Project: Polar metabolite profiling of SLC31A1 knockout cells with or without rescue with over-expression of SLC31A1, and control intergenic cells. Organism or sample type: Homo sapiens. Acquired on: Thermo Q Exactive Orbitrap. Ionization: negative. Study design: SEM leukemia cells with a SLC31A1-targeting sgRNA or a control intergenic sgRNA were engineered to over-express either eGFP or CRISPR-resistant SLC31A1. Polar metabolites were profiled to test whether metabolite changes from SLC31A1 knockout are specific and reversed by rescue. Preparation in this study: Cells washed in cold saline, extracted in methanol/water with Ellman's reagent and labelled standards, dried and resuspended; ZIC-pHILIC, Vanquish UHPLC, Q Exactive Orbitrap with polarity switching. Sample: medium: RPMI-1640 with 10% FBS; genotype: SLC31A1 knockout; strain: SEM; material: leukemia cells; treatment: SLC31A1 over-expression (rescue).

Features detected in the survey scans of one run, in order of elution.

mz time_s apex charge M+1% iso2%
74.025 417 8.6e5 - - -
291.053 417 8.2e5 - - -
123.020 417 6.6e5 - - -
203.067 417 6.6e5 - - -
104.035 417 5.9e5 - - -
97.041 417 5.5e5 - - -
365.054 417 5.0e5 - - -
98.025 417 4.5e5 - - -
248.021 417 4.4e5 - - -
263.041 417 4.4e5 - - -
229.035 417 4.0e5 - - -
171.030 417 4.0e5 - - -
364.947 417 3.9e5 - - -
402.947 417 3.8e5 - - -
462.923 417 3.7e5 - - -
152.035 417 3.3e5 - - -
226.036 417 3.2e5 - - -
586.993 418 4.0e5 - - -
89.024 418 3.9e6 - - -
138.020 418 3.6e6 1 9 -
139.999 418 3.4e6 - - -
194.906 418 1.2e6 - - -
520.964 418 9.7e5 1 20 -
162.041 418 9.0e5 - - -
172.025 418 8.3e5 - - -
536.960 418 7.8e5 - - -
215.020 418 6.5e5 - - -
335.017 418 6.0e5 - - -
124.991 418 5.9e5 - - -
114.020 418 5.4e5 - - -
460.961 418 5.1e5 - - -
187.025 418 5.0e5 - - -
142.015 418 4.7e5 - - -
377.074 418 4.5e5 - - -
394.923 418 4.5e5 - - -
189.040 418 4.0e5 - - -
168.013 418 3.5e5 - - -
260.981 418 3.3e5 - - -
381.970 420 9.0e5 - - -
527.008 420 1.2e6 1 18 -
217.035 420 8.3e5 - - -
296.476 420 7.7e5 2 21 -
122.025 420 6.6e5 - - -
235.046 420 4.8e5 - - -
277.057 420 3.4e5 - - -
534.994 421 4.3e5 - - -
274.481 422 5.7e5 - - -
151.994 422 5.1e5 - - -
295.987 422 3.4e5 - - -
135.986 422 3.4e5 - - -
557.986 423 7.8e5 - - -
229.986 423 2.0e6 - - -
259.027 423 1.3e6 1 11 -
660.957 423 9.6e5 1 28 13
395.000 423 7.6e5 - - -
333.027 423 6.3e5 - - -
247.027 423 4.4e5 - - -
243.023 423 4.0e5 - - -
303.975 423 3.4e5 - - -
261.980 423 3.4e5 - - -
395.172 423 3.2e5 - - -
360.972 424 8.4e5 - - -
342.961 424 4.0e5 - - -
427.000 425 6.3e5 - - -
391.994 425 6.1e5 - - -
94.030 425 5.6e5 - - -
243.932 425 4.9e5 - - -
157.025 425 4.8e5 - - -
558.978 425 4.1e5 - - -
321.985 425 3.2e5 - - -
270.007 426 4.3e5 - - -
522.878 426 3.9e5 - - -
71.014 426 3.5e6 - - -
363.038 426 2.9e6 - - -
259.977 426 1.8e6 - - -
215.838 426 1.2e6 - - -
554.984 426 1.1e6 1 21 -
362.042 426 7.3e5 - - -
442.959 426 6.4e5 - - -
217.836 426 5.4e5 - - -
251.997 426 4.8e5 - - -
226.830 426 4.4e5 - - -
113.036 426 4.3e5 - - -
387.821 427 2.0e6 - - -
387.938 427 1.3e6 1 23 -
389.820 427 7.2e5 - - -
345.008 427 5.9e5 - - -
105.019 428 2.2e6 - - -
198.934 428 7.8e5 - - -
316.739 428 6.8e5 - - -
216.945 428 4.0e5 - - -
330.027 428 3.7e5 - - -
553.987 428 3.6e5 - - -
154.996 428 3.5e5 - - -
174.041 430 2.0e6 - - -
277.037 430 1.5e6 - - -
321.019 430 6.8e5 - - -
173.026 430 5.6e5 - - -
275.980 430 5.2e5 - - -
169.008 430 4.2e5 - - -
364.042 430 3.9e5 - - -
362.054 430 3.8e5 - - -
274.018 430 3.1e5 - - -
305.032 431 3.8e6 1 13 -
304.036 431 9.3e5 1 14 53
304.048 431 6.6e5 - - -
361.023 431 5.1e5 - - -
276.041 431 3.5e5 - - -
151.026 433 1.3e6 - - -
327.959 433 5.3e5 - - -
192.051 434 1.8e6 - - -
153.991 434 4.1e5 - - -
812.920 434 3.4e5 - - -
395.995 434 3.3e5 - - -
337.059 434 3.3e5 - - -
103.004 436 2.7e6 - - -
76.970 436 2.7e6 - - -
129.019 436 1.9e6 - - -
333.058 436 4.9e5 - - -
372.971 436 3.2e5 - - -
294.994 437 7.2e5 - - -
191.020 437 2.4e6 - - -
148.994 437 7.0e5 - - -
86.025 437 4.3e5 - - -
185.057 437 4.1e5 - - -
187.098 437 4.1e5 - - -
199.991 437 3.7e5 - - -
233.030 439 3.8e6 1 9 3
204.051 439 2.6e6 - - -
95.980 439 1.7e6 - - -
496.887 439 1.0e6 - - -
586.993 439 5.1e5 1 21 -
115.004 439 5.0e5 - - -
625.950 441 3.6e6 - - -
138.020 441 3.4e6 - - -
288.918 441 1.5e6 - - -
166.054 441 1.1e6 - - -
127.051 441 7.3e5 - - -
505.068 441 4.6e5 - - -
252.921 441 4.0e5 - - -
294.179 441 3.8e5 - - -
292.965 441 3.2e5 - - -
246.043 441 3.2e5 - - -
87.885 441 3.1e5 - - -
548.969 442 1.7e6 1 19 8
298.003 442 2.7e6 1 13 5
297.912 442 2.2e6 1 16 -
100.004 442 1.2e6 - - -
277.944 442 8.8e5 - - -
215.020 442 6.1e5 - - -
270.967 442 4.3e5 - - -
287.923 442 3.9e5 - - -
106.996 444 3.6e6 1 8 -
245.039 444 2.0e6 - - -
432.944 444 8.0e5 1 19 -
139.999 444 4.4e5 - - -
355.001 444 4.1e5 - - -
173.009 444 3.6e5 - - -
197.977 444 3.4e5 - - -
291.025 445 6.0e5 - - -
120.070 445 3.8e6 - - -
492.897 445 5.2e5 - - -
335.025 445 4.9e5 - - -
627.946 447 5.5e5 - - -
495.893 447 2.4e6 - - -
80.965 447 1.5e6 - - -
148.994 447 7.8e5 - - -
379.123 447 5.0e5 - - -
379.979 447 3.8e5 - - -
153.991 447 3.7e5 - - -
80.012 447 3.4e5 - - -
103.999 447 3.2e5 - - -
286.920 449 3.4e6 - - -
76.970 449 2.9e6 - - -
305.052 449 6.0e5 - - -
231.051 449 4.7e5 - - -
275.041 450 2.1e6 1 10 -
428.932 450 5.8e5 - - -
495.977 450 3.4e5 - - -
165.019 450 3.2e5 - - -
272.883 451 1.2e6 - - -
151.061 452 1.8e6 - - -
195.906 452 8.0e5 - - -
299.966 452 4.6e5 - - -
344.986 452 4.1e5 - - -
192.911 452 3.8e5 - - -
111.020 453 1.2e6 - - -
626.953 453 1.0e6 - - -
181.992 453 7.2e5 - - -
784.150 453 4.8e5 - - -
394.923 453 4.8e5 - - -
758.966 453 3.9e5 - - -
198.954 453 3.8e5 - - -
235.046 453 3.7e5 - - -
395.173 453 3.6e5 - - -
245.015 453 3.3e5 - - -
163.025 455 1.5e6 - - -
248.046 455 1.1e6 - - -
221.047 455 8.5e5 - - -
148.994 455 5.9e5 - - -
